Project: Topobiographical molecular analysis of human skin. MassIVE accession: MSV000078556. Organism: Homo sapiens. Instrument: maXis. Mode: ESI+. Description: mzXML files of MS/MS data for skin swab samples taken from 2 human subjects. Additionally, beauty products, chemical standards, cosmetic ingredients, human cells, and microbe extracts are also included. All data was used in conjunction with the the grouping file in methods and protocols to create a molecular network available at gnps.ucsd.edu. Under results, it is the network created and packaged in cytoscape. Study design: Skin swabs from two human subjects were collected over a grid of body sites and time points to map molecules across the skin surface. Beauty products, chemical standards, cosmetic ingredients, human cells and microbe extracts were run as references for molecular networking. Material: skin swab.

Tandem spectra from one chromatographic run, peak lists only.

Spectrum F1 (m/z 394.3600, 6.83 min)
89.0604 0.025
105.0716 0.038
107.0708 0.043
127.1506 0.027
133.0871 0.206
151.0949 0.039
177.1113 0.052
183.2080 0.024
195.1233 1.000
196.1270 0.073
353.1713 0.033
377.3257 0.514
378.3280 0.240
379.3360 0.044

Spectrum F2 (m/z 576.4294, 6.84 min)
112.0876 0.106
119.0893 0.114
123.1185 0.122
124.1163 0.095
133.1034 0.186
135.1168 0.125
147.1132 0.133
175.1467 0.122
177.1283 0.099
395.3683 0.319
401.2009 0.106
413.3782 1.000
414.3815 0.300
539.4149 0.106

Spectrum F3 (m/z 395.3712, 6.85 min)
105.0737 0.037
107.0733 0.040
127.1492 0.044
133.0869 0.265
167.0978 0.037
177.1111 0.136
178.9695 0.036
187.1454 0.036
189.1657 0.037
195.1226 1.000
196.1272 0.185
329.3206 0.046
377.3250 0.441
378.3319 0.114

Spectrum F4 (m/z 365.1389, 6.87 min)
95.0939 0.070
135.1169 0.073
147.0011 0.101
219.2105 0.066
221.0157 0.070
243.0995 0.066
245.1914 0.077
261.0880 0.070
305.6950 0.077
316.1841 0.070
326.1604 0.066
347.2704 0.070
356.2193 0.073
365.1361 1.000

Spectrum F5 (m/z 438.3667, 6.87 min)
133.0862 0.149
134.0875 0.034
151.0972 0.025
177.1106 0.075
183.2113 0.033
195.1241 0.054
239.1497 1.000
240.1523 0.107
241.1556 0.027
271.2622 0.028
333.3086 0.022
421.3513 0.488
422.3542 0.201
423.3578 0.022

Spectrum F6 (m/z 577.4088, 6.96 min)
95.0856 0.081
109.0251 0.085
109.1005 0.083
253.1894 0.071
303.1858 0.128
304.1929 0.077
397.3465 1.000
398.3452 0.136
399.3556 0.095
415.3564 0.158
495.3731 0.083
575.3202 0.075
575.4153 0.466
577.4150 0.138

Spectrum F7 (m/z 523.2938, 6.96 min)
97.0680 0.106
109.1019 0.122
133.0851 0.259
177.1128 0.137
182.0224 0.102
221.1391 0.157
255.2325 0.137
271.2614 0.141
327.1988 0.624
443.3311 0.569
444.3369 0.129
509.4064 1.000
521.3019 0.184
521.3420 0.153

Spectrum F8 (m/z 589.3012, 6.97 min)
142.0076 0.034
177.1125 0.041
265.1023 0.032
282.1271 0.033
303.1861 0.041
371.2914 0.037
469.3501 0.040
529.3510 0.030
546.3556 0.084
547.3638 0.051
551.3555 0.076
569.3774 0.121
587.3459 0.044
589.2981 1.000

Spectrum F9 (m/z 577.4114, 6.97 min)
195.1053 0.078
267.1597 0.084
285.1710 0.125
303.1861 0.333
339.2052 0.078
397.3463 1.000
398.3466 0.199
399.3572 0.074
415.3669 0.171
416.3595 0.087
495.3680 0.206
513.3815 0.162
575.4098 0.439
577.4053 0.177

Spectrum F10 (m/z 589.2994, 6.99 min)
102.0671 0.090
107.0475 0.039
119.0851 0.065
195.0619 0.057
227.1316 0.051
302.1562 0.062
367.2418 0.047
377.2564 0.057
469.3512 0.048
509.3413 0.057
509.3951 0.048
510.3688 0.045
569.3640 0.065
589.2989 1.000

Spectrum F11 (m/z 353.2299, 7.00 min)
91.0547 0.345
95.0494 0.345
111.1173 0.473
113.0803 0.382
118.0891 0.418
151.0177 0.382
151.0967 1.000
167.1467 0.455
209.1323 0.491
230.0865 0.418
295.1232 0.455
295.2462 0.382
334.7004 0.364
341.1915 0.400

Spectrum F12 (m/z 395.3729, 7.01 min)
117.0705 0.077
131.0861 0.094
133.0852 0.183
145.1028 0.109
157.1027 0.081
159.1171 0.115
177.1092 0.091
195.1217 1.000
196.1264 0.096
241.1923 0.151
283.2455 0.077
377.3260 0.868
378.3308 0.232
395.3671 0.726

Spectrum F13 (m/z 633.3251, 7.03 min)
133.0836 0.104
177.1083 0.104
239.0882 0.134
243.1493 0.116
443.3465 0.102
513.3724 0.176
514.3757 0.087
623.4416 0.121
625.4147 0.094
625.9077 0.097
630.2385 0.163
631.2454 0.079
631.4415 0.245
633.3257 1.000

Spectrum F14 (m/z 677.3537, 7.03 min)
131.0072 0.055
142.9375 0.065
301.1341 0.060
309.1321 0.072
313.1863 0.065
338.1078 0.058
365.1313 0.089
439.3122 0.060
557.4012 0.255
558.4108 0.089
573.3997 0.067
576.4031 0.096
639.4655 0.082
677.3506 1.000

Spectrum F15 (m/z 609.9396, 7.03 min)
105.0370 0.173
133.0862 0.177
147.1130 0.148
163.0755 0.181
395.3690 1.000
396.3697 0.274
397.3687 0.300
447.3861 0.198
531.3865 0.599
531.4562 0.148
532.3912 0.249
600.9155 0.165
607.4270 0.160
609.9407 0.954

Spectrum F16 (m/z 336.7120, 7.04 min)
98.9774 0.511
158.9995 1.000
159.1214 0.638
163.1126 0.511
219.0173 0.617
220.0503 0.511
237.0292 0.830
241.1995 0.617
255.0400 0.617
314.6764 0.553
316.1630 0.532
325.2045 0.489
332.2134 0.574
334.2495 0.489

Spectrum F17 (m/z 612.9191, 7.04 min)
123.1172 0.171
133.0874 0.147
173.1319 0.186
275.2727 0.157
395.3671 1.000
396.3702 0.603
397.3716 0.181
531.3853 0.652
532.3849 0.152
609.4342 0.588
609.9388 0.804
610.4325 0.186
610.9443 0.255
612.9180 0.323

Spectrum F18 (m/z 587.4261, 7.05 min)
102.0698 0.042
133.0863 0.107
177.1125 0.059
251.0477 0.043
429.3638 0.065
480.8047 0.063
578.9122 0.232
579.4030 0.141
579.9085 0.090
581.3888 0.065
581.8912 0.057
583.3507 0.048
584.4718 0.040
587.4247 1.000

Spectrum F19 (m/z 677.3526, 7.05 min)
126.9431 0.060
224.0707 0.060
239.0837 0.103
271.1714 0.058
310.2728 0.058
337.0989 0.088
365.1289 0.063
514.3739 0.058
557.4018 0.308
558.4043 0.108
575.4423 0.085
674.4204 0.070
675.4625 0.060
677.3508 1.000

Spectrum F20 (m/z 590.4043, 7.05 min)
133.0868 0.238
177.1139 0.301
289.1638 0.157
337.1071 0.148
411.3665 0.229
439.2914 0.130
578.9130 0.283
579.9144 0.166
581.8859 0.170
587.4247 1.000
587.9280 0.965
588.3655 0.170
588.4249 0.565
590.4035 0.776

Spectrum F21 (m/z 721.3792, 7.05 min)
123.0863 0.074
155.1032 0.071
211.0516 0.071
221.1340 0.071
243.1503 0.084
257.2728 0.077
309.1306 0.099
468.5450 0.096
601.4316 0.399
602.4286 0.149
619.4457 0.084
620.4321 0.111
621.4469 0.077
721.3706 1.000

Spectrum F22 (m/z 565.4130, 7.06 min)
102.0671 0.054
133.0851 0.040
177.1131 0.042
542.4810 0.033
544.8730 0.035
556.8958 0.153
557.4006 0.142
557.9104 0.084
559.3666 0.036
559.8811 0.035
562.3401 0.039
563.3433 0.037
563.3943 0.039
565.4114 1.000

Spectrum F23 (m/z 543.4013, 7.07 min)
133.0858 0.137
142.0869 0.097
177.1073 0.146
498.4908 0.112
519.0108 0.109
525.2958 0.106
534.8788 0.302
535.3890 0.271
535.8901 0.103
537.3670 0.134
537.8616 0.103
540.4070 0.134
541.3952 0.122
543.3967 1.000

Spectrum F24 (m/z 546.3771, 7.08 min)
133.0870 0.134
177.1125 0.165
221.1409 0.101
534.8813 0.225
535.3825 0.309
535.8809 0.120
537.3602 0.326
537.8679 0.127
540.9030 0.096
543.2299 0.098
543.3965 0.738
543.9000 1.000
544.3975 0.307
546.3773 0.556

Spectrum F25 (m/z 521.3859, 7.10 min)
102.0676 0.048
124.0801 0.032
133.0873 0.080
285.2792 0.031
329.3053 0.036
406.7517 0.037
414.7578 0.043
504.3593 0.032
512.8708 0.550
513.3739 0.213
513.8757 0.092
515.3503 0.121
515.8445 0.045
521.3852 1.000

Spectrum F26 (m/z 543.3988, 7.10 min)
133.0886 0.235
262.1944 0.259
285.2803 0.147
289.1551 0.165
365.2025 0.200
494.8463 0.212
499.3322 0.165
507.4866 0.171
534.8889 0.706
535.3884 0.259
535.8856 0.235
537.3563 0.235
540.4576 0.165
543.3951 1.000

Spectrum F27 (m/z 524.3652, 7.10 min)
133.0867 0.143
177.1113 0.229
468.8421 0.103
512.8714 0.577
513.3743 0.444
513.5015 0.101
513.8749 0.201
515.3474 0.367
515.8544 0.346
516.3516 0.194
521.3851 1.000
521.8893 0.650
522.3874 0.535
524.3618 0.729

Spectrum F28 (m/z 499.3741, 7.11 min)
133.0868 0.145
210.1197 0.067
241.2492 0.074
371.7975 0.076
392.7496 0.087
421.1803 0.056
490.8592 0.418
491.3605 0.337
491.8514 0.234
492.8757 0.051
493.3380 0.158
493.8395 0.212
497.3596 0.156
499.3715 1.000

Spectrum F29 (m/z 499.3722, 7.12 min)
102.0684 0.046
133.0862 0.093
177.1113 0.061
221.1383 0.066
392.7479 0.073
393.2491 0.044
482.3461 0.050
490.8578 0.647
491.3602 0.400
491.8609 0.164
493.3366 0.185
493.8360 0.209
497.3585 0.104
499.3717 1.000

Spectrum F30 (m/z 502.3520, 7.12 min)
102.0677 0.149
133.0852 0.154
465.3367 0.151
490.8584 0.774
491.3621 0.651
491.8573 0.211
492.3668 0.171
493.3332 0.746
493.8367 0.423
499.3709 0.820
499.8734 0.789
500.3297 0.208
500.3741 0.369
502.3513 1.000

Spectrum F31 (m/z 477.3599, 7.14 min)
133.0847 0.147
221.1400 0.085
254.1425 0.061
277.1515 0.058
371.2319 0.068
373.2187 0.062
468.8452 1.000
469.3466 0.414
469.8476 0.106
470.3571 0.058
471.3219 0.288
471.8253 0.244
472.3326 0.086
477.3587 0.492

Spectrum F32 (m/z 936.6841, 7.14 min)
125.0574 0.023
133.0874 0.070
134.0882 0.027
233.0819 0.025
253.9987 0.026
285.2678 0.023
311.2999 0.049
353.2188 0.028
428.2112 0.023
617.3922 0.025
696.8262 0.023
920.6555 0.041
933.3022 0.023
936.6790 1.000

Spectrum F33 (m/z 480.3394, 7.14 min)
133.0860 0.313
221.1354 0.238
373.2085 0.275
443.2867 0.196
468.8446 0.671
469.3444 0.883
469.8453 0.758
470.3470 0.267
471.3208 0.963
471.8246 0.687
472.3264 0.358
477.3602 0.492
477.8588 0.758
480.3339 1.000

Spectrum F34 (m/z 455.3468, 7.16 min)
133.0850 0.121
177.1142 0.071
221.1383 0.068
325.2875 0.133
326.2917 0.060
340.2100 0.130
351.2046 0.086
446.8323 1.000
447.3323 0.469
447.8299 0.136
449.3102 0.618
449.8098 0.214
450.3138 0.104
455.3472 0.471

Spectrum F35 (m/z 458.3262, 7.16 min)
133.0872 0.137
340.2122 0.135
351.2021 0.144
377.2125 0.146
438.3117 0.128
446.8340 0.468
447.3321 0.488
449.3102 1.000
449.8103 0.363
450.3089 0.186
455.3461 0.244
455.8414 0.188
456.3499 0.200
458.3210 0.253

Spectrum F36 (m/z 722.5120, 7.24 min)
142.0584 0.034
155.1131 0.031
233.1789 0.035
241.2041 0.034
373.2325 0.040
701.5314 0.050
702.5256 0.046
714.1998 0.035
718.5622 0.081
719.4412 0.053
719.4906 0.038
719.5649 0.163
720.4296 0.049
722.5103 1.000

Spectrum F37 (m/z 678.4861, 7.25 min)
108.0806 0.027
138.1006 0.033
153.1262 0.030
166.0816 0.032
177.1310 0.031
197.0773 0.032
274.2160 0.051
329.2186 0.031
337.0904 0.031
365.1334 0.053
658.5096 0.050
674.5349 0.035
675.5366 0.073
678.4844 1.000

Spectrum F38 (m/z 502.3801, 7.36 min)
95.0503 0.150
157.0877 0.127
213.9205 0.133
227.0564 0.133
227.1253 0.196
233.1605 0.127
239.1334 0.144
241.1360 0.139
283.2615 0.485
284.2670 0.185
413.2203 0.162
469.3560 0.139
482.4040 0.179
502.3815 1.000

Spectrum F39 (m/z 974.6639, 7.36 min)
138.0887 0.084
283.2623 0.902
284.2692 0.244
488.3248 0.084
515.2647 0.286
517.2621 0.080
525.2177 0.084
615.4250 0.084
628.4468 0.084
651.3648 0.080
653.4774 0.080
745.5822 0.087
972.6180 0.087
974.6621 1.000

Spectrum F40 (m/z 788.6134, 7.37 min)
109.0998 0.094
127.0774 0.088
173.1564 0.200
231.2003 0.262
311.2940 0.134
347.2697 0.081
348.2809 0.088
386.2769 0.097
771.5822 0.119
777.9762 0.125
778.4869 0.112
783.3057 0.081
784.4114 0.100
788.6089 1.000

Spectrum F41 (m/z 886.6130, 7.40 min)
99.0505 0.059
125.0638 0.059
133.0838 0.099
271.2398 0.059
283.2624 1.000
284.2681 0.179
311.2876 0.084
325.2702 0.071
583.4338 0.061
635.3302 0.089
808.5287 0.089
866.5184 0.061
869.5688 0.087
886.6083 0.587

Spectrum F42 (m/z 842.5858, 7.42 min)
97.1013 0.090
109.1040 0.086
111.0459 0.129
133.0861 0.094
281.2387 0.086
283.2625 1.000
284.2648 0.169
312.1279 0.106
492.5309 0.090
497.3596 0.118
825.5645 0.129
839.7945 0.098
841.0222 0.106
842.5825 0.980

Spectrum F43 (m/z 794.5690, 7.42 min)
135.0428 0.064
173.1492 0.053
174.1587 0.050
177.1150 0.048
190.1173 0.048
199.1732 0.053
231.1929 0.060
283.2635 0.256
331.2137 0.053
442.2253 0.050
659.4860 0.050
790.6147 0.117
791.6205 0.060
794.5686 1.000

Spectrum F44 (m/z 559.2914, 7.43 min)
107.0865 0.067
142.9381 0.073
149.0839 0.065
160.1300 0.070
177.1075 0.065
201.1676 0.067
209.1178 0.065
267.2761 0.067
305.1634 0.067
309.2909 0.117
453.0274 0.067
525.3611 0.091
557.3434 0.109
559.2886 1.000

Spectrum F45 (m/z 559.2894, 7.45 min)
119.0828 0.018
123.0444 0.020
135.1181 0.017
142.9364 0.023
175.1309 0.016
196.0737 0.016
262.2135 0.017
309.2804 0.026
367.2825 0.019
455.3386 0.036
524.7078 0.017
556.1382 0.019
556.4439 0.022
559.2894 1.000

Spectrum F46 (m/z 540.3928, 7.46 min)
107.0870 0.074
139.0788 0.086
145.0981 0.083
226.0450 0.077
268.9234 0.083
299.2599 0.071
362.2257 0.074
420.3480 0.077
457.3484 1.000
458.3540 0.733
459.3477 0.144
516.4969 0.083
523.3651 0.080
537.3065 0.114

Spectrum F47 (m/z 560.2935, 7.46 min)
133.0862 0.096
142.9382 0.239
195.1505 0.077
213.1202 0.080
221.0747 0.088
243.1178 0.096
309.2714 0.099
411.3071 0.088
439.3363 0.198
455.3365 0.209
548.3357 0.074
558.3221 0.088
558.3572 0.093
560.2919 1.000

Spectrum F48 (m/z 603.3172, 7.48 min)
125.0947 0.054
142.9389 0.073
198.1533 0.054
203.1748 0.057
207.1245 0.054
241.1115 0.059
289.1762 0.054
424.3605 0.057
428.7418 0.061
483.3664 0.134
524.4437 0.068
569.3979 0.066
601.4133 0.061
603.3158 1.000

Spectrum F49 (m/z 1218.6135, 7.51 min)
165.0915 0.109
177.0913 0.130
212.1302 0.104
247.0847 0.104
273.1720 0.161
479.4003 0.109
495.2621 0.109
567.2774 0.104
603.3143 0.124
605.3229 0.171
745.3438 0.197
745.3872 0.124
1146.5547 0.119
1218.6138 1.000

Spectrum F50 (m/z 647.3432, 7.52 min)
142.9395 0.030
193.0452 0.029
239.0840 0.058
243.1182 0.033
254.1440 0.037
265.0977 0.047
337.1057 0.032
347.2510 0.035
527.3928 0.197
528.4042 0.063
543.3898 0.043
544.3851 0.049
645.4305 0.034
647.3400 1.000

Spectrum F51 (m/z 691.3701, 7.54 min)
102.0689 0.059
243.1220 0.083
266.8243 0.061
311.3028 0.051
332.1876 0.051
347.2560 0.066
365.1328 0.055
486.7498 0.057
516.3203 0.059
527.3979 0.070
571.4165 0.301
572.4211 0.125
689.4433 0.070
691.3673 1.000

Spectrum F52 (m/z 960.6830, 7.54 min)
95.0861 0.065
177.1123 0.081
183.0995 0.065
245.2253 0.065
309.2773 1.000
310.2804 0.317
511.3583 0.065
601.2158 0.070
925.3788 0.065
943.6613 0.087
957.6743 0.067
957.9881 0.090
958.5207 0.090
960.6777 0.848

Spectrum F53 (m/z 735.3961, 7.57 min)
114.9620 0.046
173.1577 0.041
244.2021 0.044
265.1005 0.064
300.1994 0.047
309.1317 0.041
353.1635 0.064
615.4488 0.317
616.4457 0.217
633.4456 0.053
633.5057 0.047
634.4597 0.130
732.5583 0.042
735.3931 1.000

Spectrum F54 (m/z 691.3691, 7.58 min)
133.0909 0.029
239.0888 0.053
243.1202 0.030
265.1025 0.027
281.0951 0.031
309.1291 0.033
365.1371 0.038
527.3874 0.029
550.5091 0.027
571.4175 0.251
572.4268 0.096
590.4260 0.048
689.4852 0.037
691.3670 1.000

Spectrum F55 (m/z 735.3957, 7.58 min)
193.1307 0.028
239.0850 0.061
309.2796 0.034
337.2835 0.026
391.2760 0.038
572.4145 0.027
615.4457 0.228
616.4489 0.144
633.4553 0.039
634.4564 0.071
635.4601 0.048
636.4600 0.033
733.4626 0.033
735.3912 1.000

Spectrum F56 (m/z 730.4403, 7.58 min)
124.0785 0.055
227.1270 0.065
281.9824 0.052
415.2305 0.063
487.3068 0.063
532.4769 0.048
589.4614 0.052
590.4157 0.050
615.4407 0.090
632.7975 0.048
633.4547 1.000
634.4570 0.557
635.4585 0.225
713.4654 0.052

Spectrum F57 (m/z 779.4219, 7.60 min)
153.0915 0.088
309.2766 0.083
339.2582 0.062
423.2182 0.088
659.4695 0.337
660.4739 0.117
661.4733 0.083
677.4783 0.198
678.4862 0.198
679.4831 0.180
699.5383 0.105
716.4054 0.062
777.4770 0.062
779.4175 1.000

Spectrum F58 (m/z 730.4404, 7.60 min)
119.0827 0.034
227.1246 0.033
279.8066 0.034
283.1556 0.034
357.1012 0.039
402.2364 0.036
615.4384 0.116
633.2404 0.034
633.4537 1.000
634.4580 0.425
635.4572 0.134
649.4265 0.064
650.4328 0.046
711.5339 0.039

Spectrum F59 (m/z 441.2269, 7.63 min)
111.1192 0.041
133.0989 0.036
135.1171 0.041
142.9388 0.049
175.1506 0.047
187.0322 0.030
188.1274 0.053
206.1383 0.038
217.1948 0.030
401.3030 0.030
402.2965 0.036
421.3403 0.030
439.3195 0.080
441.2256 1.000

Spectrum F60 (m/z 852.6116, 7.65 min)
149.0960 0.025
372.1922 0.026
388.9780 0.029
402.3365 0.027
441.2231 0.034
447.2947 0.048
451.3194 0.031
458.3325 0.029
841.3857 0.027
848.6659 0.108
849.6600 0.043
850.0478 0.026
850.6311 0.035
852.6086 1.000

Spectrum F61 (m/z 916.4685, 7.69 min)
105.0324 0.196
123.0428 0.177
129.0551 0.208
177.0908 1.000
247.9342 0.151
319.9359 0.193
321.9328 0.215
377.1967 0.547
543.9594 0.181
563.9708 0.151
565.9642 0.513
677.9795 0.532
789.9930 0.653
916.4649 0.947

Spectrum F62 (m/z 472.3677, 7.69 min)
95.0842 0.228
107.0852 0.169
121.1025 0.250
135.1215 0.287
143.0863 0.198
175.1125 0.169
189.0934 0.184
191.1770 0.162
275.2660 0.177
277.1518 0.316
415.1629 0.169
453.3392 0.625
454.3416 0.338
472.3716 1.000

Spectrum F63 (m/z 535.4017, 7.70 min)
133.0863 0.091
141.1144 0.082
223.1697 0.087
299.0616 0.084
363.8016 0.073
471.1853 0.102
494.3484 0.091
497.3790 0.078
526.8878 0.342
527.3908 0.122
527.8943 0.169
529.3640 0.082
529.8615 0.109
535.4008 1.000

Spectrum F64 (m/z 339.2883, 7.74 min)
98.9754 0.076
107.0824 0.080
127.1156 0.087
153.1310 0.083
155.0709 0.066
170.0456 0.080
171.1311 0.066
189.0056 0.201
265.2518 0.073
299.2927 0.087
321.2092 0.135
321.3105 0.115
337.1025 0.726
339.2881 1.000

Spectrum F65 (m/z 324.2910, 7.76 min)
95.0867 0.141
109.1028 0.203
125.0957 0.164
135.1171 0.215
143.1078 0.234
149.1329 0.268
153.1270 0.153
181.1595 0.240
191.1809 0.226
247.2411 0.508
248.2466 0.328
265.2532 1.000
266.2545 0.184
283.2618 0.203

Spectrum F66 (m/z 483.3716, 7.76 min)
111.1205 0.089
127.0775 0.089
171.1021 0.094
177.1092 0.089
189.1170 0.122
208.0583 0.089
269.2854 0.089
316.6650 0.114
440.3211 0.122
480.3658 0.098
481.2913 0.142
481.3637 0.996
481.4223 0.102
483.3725 1.000

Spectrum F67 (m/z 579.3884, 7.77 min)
199.1705 0.057
250.1191 0.059
258.1024 0.055
299.2566 0.062
310.1362 0.149
313.2953 0.064
317.2137 0.055
351.1678 0.055
439.2257 0.116
440.2293 0.062
563.5234 0.104
577.3594 0.092
577.4030 0.064
579.3845 1.000

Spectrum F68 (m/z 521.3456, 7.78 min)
109.0992 0.148
215.1233 0.173
227.1280 0.383
228.1299 0.173
245.1381 0.457
246.1432 0.193
309.2754 0.296
313.2739 0.613
314.2731 0.317
479.4042 0.263
483.3700 0.292
484.3677 0.255
519.3625 0.218
521.3453 1.000

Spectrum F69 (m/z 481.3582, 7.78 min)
105.0738 0.092
108.0888 0.088
113.0622 0.121
119.0850 0.092
140.1454 0.088
189.1099 0.088
209.1293 0.092
328.2246 0.100
356.2005 0.109
439.1370 0.092
468.3640 0.096
478.3387 0.184
479.3364 0.427
481.3596 1.000

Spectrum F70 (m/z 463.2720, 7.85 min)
115.1123 0.076
173.1542 0.154
185.1419 0.058
214.1565 0.119
231.1982 0.068
232.1863 0.076
237.1680 0.061
313.2846 0.068
363.3375 0.086
383.3132 1.000
384.3150 0.268
442.3689 0.073
458.9200 0.063
463.2694 0.093

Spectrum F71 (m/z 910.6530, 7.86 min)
165.1272 0.021
232.1931 0.029
239.1396 0.019
381.2721 0.033
383.3130 0.028
449.3250 0.030
485.2536 0.032
795.5339 0.020
898.8878 0.020
906.7028 0.146
907.2922 0.020
907.6998 0.073
908.7019 0.032
910.6525 1.000

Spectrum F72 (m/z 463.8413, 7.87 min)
115.1124 0.201
173.1537 0.313
243.1759 0.220
272.1990 0.115
383.3141 1.000
384.3136 0.220
443.3842 0.117
452.8458 0.173
453.3480 0.075
453.8530 0.185
455.3282 0.224
455.8287 0.194
461.3487 0.091
463.8419 0.156

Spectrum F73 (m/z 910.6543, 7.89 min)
133.1021 0.019
142.0962 0.020
173.1528 0.029
205.1974 0.021
233.1787 0.026
281.1053 0.020
891.6240 0.021
906.6996 0.162
907.6342 0.094
907.7023 0.137
908.0742 0.027
908.5675 0.027
908.6370 0.099
910.6501 1.000

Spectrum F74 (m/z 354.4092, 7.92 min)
110.1073 0.097
113.1383 0.086
157.1003 0.090
232.0599 0.079
239.1059 0.069
297.2205 0.069
312.3387 0.083
314.2672 0.072
330.8738 0.069
331.3046 0.110
335.2963 0.065
351.3130 0.065
352.3303 0.145
354.4085 1.000

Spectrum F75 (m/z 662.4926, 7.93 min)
117.0908 0.070
196.1322 0.073
256.2404 0.077
265.1320 0.077
308.2447 0.080
310.2691 0.091
328.2390 0.073
333.3049 0.087
402.3605 0.077
516.8405 0.077
658.5364 0.175
660.4290 0.087
660.7250 0.080
662.4895 1.000

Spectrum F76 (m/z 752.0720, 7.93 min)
109.1019 0.098
115.1157 0.079
117.0913 0.233
173.1526 0.135
175.1334 0.084
239.1458 0.093
394.8070 0.088
482.3694 0.057
583.3718 0.061
743.0518 0.057
743.5580 0.125
749.4980 0.120
750.4701 0.086
752.0736 1.000

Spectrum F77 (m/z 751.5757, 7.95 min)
115.1090 0.085
116.1147 0.058
117.0908 0.083
119.0850 0.053
133.0847 0.065
173.1517 0.196
175.1334 0.074
241.2009 0.055
291.2150 0.076
323.2440 0.058
347.2739 0.058
746.4459 0.055
749.5297 0.088
751.5721 1.000

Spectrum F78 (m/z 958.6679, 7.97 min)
99.0783 0.105
115.1114 0.097
133.0892 0.093
156.0181 0.097
191.1055 0.093
227.2019 0.175
311.1852 0.097
311.2946 1.000
312.3020 0.117
381.3148 0.113
445.3289 0.089
462.2867 0.086
956.6572 0.272
958.6608 0.549

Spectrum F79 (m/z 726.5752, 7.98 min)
95.0861 0.082
177.1071 0.069
210.1454 0.066
221.1405 0.135
431.2276 0.069
443.3131 0.076
460.2754 0.072
482.3561 0.066
608.5754 0.079
615.2098 0.082
709.5474 0.293
710.5468 0.135
723.4958 0.089
726.5725 1.000

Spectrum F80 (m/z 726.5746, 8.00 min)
125.1306 0.038
129.0958 0.039
133.0858 0.056
173.1526 0.045
177.1127 0.116
222.1372 0.048
319.9603 0.042
405.2690 0.036
611.2858 0.038
709.5490 0.091
710.5481 0.078
711.5416 0.059
724.5109 0.065
726.5718 1.000

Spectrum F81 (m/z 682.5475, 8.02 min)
133.0843 0.155
177.1118 0.115
342.7389 0.070
366.1408 0.082
369.1336 0.070
665.4552 0.091
665.5175 0.209
666.5288 0.203
667.5480 0.076
679.4185 0.148
679.4631 0.082
680.2148 0.079
680.4918 0.088
682.5453 1.000

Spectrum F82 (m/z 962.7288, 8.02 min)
107.0844 0.047
117.0908 0.092
173.1537 0.122
227.1990 0.195
228.2058 0.052
231.1938 0.066
289.2366 0.082
311.2935 0.204
312.2969 0.079
477.3432 0.047
639.4095 0.054
945.6961 0.067
956.4998 0.051
962.7322 1.000

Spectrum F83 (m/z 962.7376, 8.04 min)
115.1105 0.043
117.0908 0.028
173.1532 0.053
227.1993 0.100
311.2950 0.054
347.2720 0.034
406.2900 0.028
425.3026 0.038
623.3316 0.031
624.3316 0.035
945.7000 0.044
946.7149 0.038
960.0508 0.028
962.7360 1.000

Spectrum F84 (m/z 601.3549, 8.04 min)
102.0689 0.128
135.0453 0.380
161.0966 1.000
162.1000 0.178
163.1048 0.128
227.2021 0.140
239.1087 0.147
255.2101 0.089
269.1449 0.089
277.2120 0.085
295.1709 0.267
296.1714 0.198
547.4278 0.085
599.4415 0.194

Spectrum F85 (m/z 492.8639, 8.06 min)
125.0978 0.203
143.1050 0.199
173.1525 0.392
214.1548 0.182
243.1762 0.259
298.7405 0.182
481.8712 0.856
482.3730 0.451
484.3472 0.713
484.8504 0.423
485.3531 0.196
485.8390 0.199
490.3828 0.360
492.8632 1.000

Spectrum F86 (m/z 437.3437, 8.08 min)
91.0546 0.038
105.0695 0.037
131.0526 0.038
157.1002 0.043
173.1337 0.041
185.1355 0.060
187.1455 0.060
190.1584 0.040
223.1517 0.068
235.1461 0.048
419.3298 0.045
419.3686 0.038
420.3681 0.038
437.3419 1.000

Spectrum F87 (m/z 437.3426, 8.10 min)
105.0716 0.060
109.1016 0.065
123.1180 0.090
143.0672 0.070
195.1268 0.067
213.1245 0.065
224.1657 0.067
271.2137 0.072
283.2682 0.070
363.2670 0.065
391.3541 0.070
419.3705 0.085
420.3742 0.065
437.3423 1.000

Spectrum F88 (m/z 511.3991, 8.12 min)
105.0696 0.086
106.0767 0.090
148.1193 0.086
165.0945 0.097
226.2145 0.100
257.1928 0.083
271.2629 0.083
297.2221 0.093
304.7049 0.083
440.8009 0.083
476.1973 0.083
493.4149 0.159
504.3022 0.131
511.3940 1.000

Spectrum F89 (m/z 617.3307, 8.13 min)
155.0659 0.043
187.1491 0.043
218.1695 0.040
227.2022 0.055
269.2495 0.048
270.1931 0.047
283.1123 0.060
284.2643 0.069
317.2348 0.041
497.3828 0.066
513.3781 0.066
538.3689 0.057
615.4420 0.045
617.3307 1.000

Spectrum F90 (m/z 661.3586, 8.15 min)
142.9356 0.104
213.1478 0.088
232.1295 0.081
241.1423 0.091
283.1172 0.078
365.2820 0.081
541.4060 0.409
542.4122 0.084
557.4062 0.084
597.4100 0.114
615.8857 0.084
643.4784 0.084
659.4649 0.140
661.3583 1.000

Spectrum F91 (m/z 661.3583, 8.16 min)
131.0082 0.029
155.1180 0.029
195.0578 0.035
210.1138 0.030
239.0882 0.040
254.1474 0.031
265.1024 0.043
541.4051 0.195
542.4167 0.038
557.3992 0.033
650.9681 0.040
658.4926 0.033
659.4698 0.088
661.3582 1.000
